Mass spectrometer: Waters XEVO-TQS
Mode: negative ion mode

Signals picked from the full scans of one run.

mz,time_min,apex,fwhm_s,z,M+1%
477.827,1.80,5.6e6,61,-,-
147.179,1.80,4.3e6,29,-,-
147.115,1.80,3.8e6,53,-,-
151.085,1.85,8.1e6,76,-,-
339.429,1.85,6.5e6,74,-,-
213.313,1.89,3.4e6,29,-,-
364.971,1.89,2.9e6,29,-,-
127.717,1.89,2.8e6,18,-,-
449.853,1.93,7.3e6,76,-,-
284.054,1.93,6.5e6,76,-,-
150.829,1.93,5.9e6,76,-,-
146.987,1.93,5.1e6,37,-,-
311.582,1.93,3.8e6,34,-,-
146.539,1.93,3.2e6,13,-,-
310.301,1.93,3.1e6,34,-,-
478.403,1.98,6.3e6,69,-,-
151.213,1.98,5.5e6,63,-,-
178.486,1.98,5.0e6,34,-,-
451.326,1.98,3.7e6,55,-,-
150.509,1.98,3.0e6,21,-,-
128.037,1.98,2.9e6,32,-,-
450.430,2.02,8.5e6,76,-,-
325.921,2.02,3.0e6,24,-,-
123.299,2.02,2.5e6,29,-,-
364.843,2.02,2.4e6,21,-,-
311.838,2.02,2.2e6,29,-,-
223.493,2.06,1.2e7,16,-,-
221.700,2.06,1.1e7,18,-,-
225.733,2.06,9.9e6,13,-,-
225.605,2.06,8.7e6,13,-,-
225.669,2.06,8.3e6,13,-,-
222.084,2.06,7.2e6,18,-,-
225.541,2.06,7.1e6,13,-,-
226.053,2.06,6.2e6,21,-,-
125.348,2.06,5.7e6,71,-,-
226.117,2.06,3.9e6,47,-,-
222.148,2.06,3.2e6,18,-,-
223.172,2.06,2.9e6,13,-,-
326.177,2.06,2.6e6,32,-,-
199.549,2.11,1.3e7,8,-,-
